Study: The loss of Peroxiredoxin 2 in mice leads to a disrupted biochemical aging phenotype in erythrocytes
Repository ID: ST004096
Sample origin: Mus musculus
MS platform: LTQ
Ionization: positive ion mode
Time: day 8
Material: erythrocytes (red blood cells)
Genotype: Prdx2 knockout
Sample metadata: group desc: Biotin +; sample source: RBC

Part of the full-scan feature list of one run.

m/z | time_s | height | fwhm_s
241.1 | 39 | 1.8e4 | 1
231.0 | 39 | 1.6e4 | 2
386.9 | 39 | 1.3e4 | 1
361.9 | 39 | 1.3e4 | 3
393.0 | 39 | 1.2e4 | 1
483.8 | 39 | 1.1e4 | 2
301.0 | 39 | 1.1e4 | 3
126.1 | 40 | 5.5e4 | 1
323.6 | 40 | 2.5e4 | 2
263.1 | 40 | 2.2e4 | 3
427.8 | 40 | 1.9e4 | 5
314.8 | 40 | 1.5e4 | 1
292.3 | 40 | 1.4e4 | 2
336.1 | 40 | 1.4e4 | 1
518.9 | 40 | 1.2e4 | 1
412.7 | 40 | 6.7e4 | 2
225.1 | 40 | 5.9e4 | 2
216.1 | 40 | 5.6e4 | 2
228.1 | 40 | 5.2e4 | 2
383.2 | 40 | 4.8e4 | 2
307.9 | 40 | 4.6e4 | 2
309.1 | 40 | 4.4e4 | 2
411.8 | 40 | 4.4e4 | 3
276.1 | 40 | 3.0e4 | 2
312.9 | 40 | 2.9e4 | 7
307.0 | 40 | 2.8e4 | 2
320.8 | 40 | 2.4e4 | 2
130.3 | 40 | 2.4e4 | 9
224.0 | 40 | 2.2e4 | 3
293.1 | 40 | 2.1e4 | 3
212.1 | 40 | 1.9e4 | 2
313.8 | 40 | 1.4e4 | 2
334.8 | 40 | 1.4e4 | 4
267.0 | 40 | 1.2e4 | 6
268.1 | 41 | 8.7e4 | 3
131.0 | 41 | 7.3e4 | 4
117.0 | 41 | 7.3e4 | 7
99.2 | 41 | 7.2e4 | 5
383.8 | 41 | 6.7e4 | 2
412.1 | 41 | 3.5e4 | 2
391.1 | 41 | 2.8e4 | 2
302.6 | 41 | 2.8e4 | 2
184.1 | 41 | 2.4e4 | 4
470.7 | 41 | 1.9e4 | 4
370.9 | 41 | 2.1e4 | 4
471.7 | 41 | 8.6e4 | 3
355.1 | 41 | 5.9e4 | 2
372.2 | 41 | 3.7e4 | 2
101.2 | 41 | 2.7e4 | 5
193.1 | 41 | 2.5e4 | 2
337.0 | 41 | 1.7e4 | 3
219.2 | 42 | 6.7e4 | 4
373.2 | 42 | 3.1e4 | 7
200.2 | 42 | 2.8e4 | 4
218.0 | 42 | 1.7e4 | 5
247.1 | 42 | 1.2e4 | 4
248.1 | 42 | 6.1e4 | 3
233.1 | 42 | 1.2e4 | 4
299.0 | 43 | 1.2e4 | 9
138.1 | 44 | 7.1e4 | 2
324.3 | 44 | 4.6e4 | 24
454.9 | 44 | 4.0e4 | 3
323.2 | 44 | 2.8e4 | 2
113.1 | 44 | 1.9e4 | 8
543.1 | 44 | 1.5e4 | 2
453.9 | 45 | 1.4e4 | 3
272.1 | 45 | 1.1e4 | 6
302.9 | 45 | 1.1e4 | 4
310.1 | 45 | 4.0e4 | 4
379.2 | 45 | 2.0e4 | 3
255.1 | 46 | 1.4e4 | 9
244.1 | 46 | 1.0e4 | 2
369.3 | 47 | 3.7e4 | 6
190.1 | 47 | 1.7e4 | 3
344.8 | 47 | 1.2e4 | 2
459.1 | 48 | 4.5e4 | 2
144.1 | 48 | 3.4e4 | 3
268.1 | 48 | 1.2e4 | 3
252.1 | 48 | 1.0e4 | 3
246.1 | 49 | 4.1e4 | 4
346.0 | 49 | 3.0e4 | 3
175.1 | 50 | 3.5e4 | 4
430.9 | 50 | 1.8e4 | 3
373.0 | 50 | 1.2e4 | 4
269.1 | 50 | 3.2e4 | 2
308.9 | 50 | 2.6e4 | 3
292.0 | 51 | 2.4e4 | 3
314.1 | 51 | 1.3e4 | 4
293.1 | 52 | 1.3e4 | 6
336.0 | 53 | 3.9e4 | 3
578.0 | 53 | 1.2e4 | 2
306.1 | 54 | 3.5e4 | 3
394.4 | 54 | 3.5e4 | 4
278.1 | 54 | 3.3e4 | 3
235.1 | 54 | 1.2e4 | 18
248.2 | 55 | 2.7e4 | 2
276.1 | 56 | 3.7e4 | 2
249.1 | 56 | 4.1e4 | 2
227.1 | 58 | 2.2e4 | 2
146.1 | 58 | 2.0e4 | 3
162.1 | 59 | 2.0e4 | 3
219.1 | 60 | 8.7e4 | 2
218.1 | 60 | 2.0e4 | 4
234.0 | 60 | 1.9e4 | 15
224.0 | 60 | 1.9e4 | 5
133.1 | 60 | 5.5e4 | 2
256.1 | 60 | 1.6e4 | 3
484.3 | 61 | 2.4e4 | 4
278.3 | 61 | 1.9e4 | 3
180.1 | 61 | 2.5e4 | 14
411.0 | 61 | 1.3e4 | 5
130.1 | 62 | 6.3e4 | 2
526.9 | 62 | 2.2e4 | 9
409.0 | 63 | 2.3e4 | 2
428.1 | 63 | 2.9e4 | 11
164.0 | 63 | 1.7e4 | 15
182.1 | 64 | 3.0e4 | 26
178.0 | 64 | 2.3e4 | 12
563.8 | 65 | 4.9e4 | 2
357.0 | 65 | 2.2e4 | 3
229.2 | 65 | 2.1e4 | 2
535.2 | 65 | 1.4e4 | 2
320.0 | 65 | 1.4e4 | 2
338.1 | 65 | 6.7e4 | 2
229.9 | 65 | 3.9e4 | 2
275.9 | 65 | 2.8e4 | 2
192.1 | 65 | 2.4e4 | 2
208.0 | 65 | 1.9e4 | 3
304.0 | 65 | 1.8e4 | 2
256.1 | 65 | 1.3e4 | 3
694.7 | 66 | 4.6e4 | 2
158.2 | 66 | 2.1e4 | 2
359.0 | 66 | 1.3e4 | 2
370.3 | 66 | 1.1e4 | 3
282.9 | 66 | 1.5e4 | 6
279.8 | 67 | 5.3e4 | 1
221.9 | 67 | 3.3e4 | 2
247.1 | 67 | 2.9e4 | 2
108.1 | 67 | 2.0e4 | 1
325.2 | 67 | 1.6e4 | 4
122.2 | 67 | 1.5e4 | 4
236.0 | 67 | 1.5e4 | 4
261.2 | 67 | 1.0e4 | 5
250.5 | 67 | 2.8e4 | 2
321.1 | 67 | 2.4e4 | 2
268.0 | 67 | 1.9e4 | 2
381.5 | 67 | 1.7e4 | 2
265.8 | 67 | 1.7e4 | 2
142.2 | 67 | 1.3e4 | 3
546.9 | 67 | 5.5e4 | 2
303.1 | 67 | 4.1e4 | 2
175.1 | 67 | 3.8e4 | 2
607.0 | 67 | 3.3e4 | 4
191.1 | 67 | 2.4e4 | 2
609.8 | 67 | 2.2e4 | 2
579.8 | 67 | 1.6e4 | 2
243.1 | 67 | 1.1e4 | 4
284.0 | 67 | 1.1e4 | 4
252.0 | 68 | 1.9e4 | 3
269.1 | 68 | 1.4e4 | 2
300.1 | 68 | 1.1e4 | 2
212.9 | 68 | 4.7e4 | 3
300.9 | 68 | 3.4e4 | 2
301.8 | 68 | 3.3e4 | 2
286.9 | 68 | 1.4e4 | 3
327.0 | 68 | 1.4e4 | 2
402.8 | 68 | 1.1e4 | 3
229.2 | 69 | 2.7e4 | 2
330.0 | 69 | 2.0e4 | 4
670.9 | 69 | 1.6e4 | 2
271.2 | 69 | 1.4e4 | 8
245.0 | 69 | 1.1e4 | 2
251.1 | 70 | 4.4e4 | 3
668.0 | 70 | 2.2e4 | 1
924.8 | 70 | 1.9e4 | 1
655.9 | 70 | 3.8e4 | 1
292.1 | 70 | 3.6e4 | 2
113.2 | 70 | 2.4e4 | 4
290.1 | 70 | 1.6e4 | 4
346.1 | 70 | 1.2e4 | 2
443.6 | 70 | 6.8e4 | 1
259.1 | 70 | 1.7e4 | 5
273.1 | 71 | 2.2e4 | 2
412.0 | 71 | 1.0e4 | 3
112.1 | 71 | 1.5e4 | 3
223.9 | 72 | 3.2e4 | 4
192.0 | 72 | 1.5e4 | 4
236.0 | 72 | 1.1e4 | 5
197.0 | 72 | 3.1e4 | 11
364.1 | 72 | 2.2e4 | 5
178.0 | 72 | 2.2e4 | 11
215.0 | 72 | 2.1e4 | 11
122.2 | 72 | 1.2e4 | 9
111.1 | 72 | 1.1e4 | 6
744.0 | 73 | 1.8e4 | 3
526.9 | 73 | 1.4e4 | 10
354.1 | 74 | 1.1e4 | 5
675.2 | 74 | 1.7e4 | 1
685.9 | 74 | 1.5e4 | 2
382.0 | 74 | 1.4e4 | 3
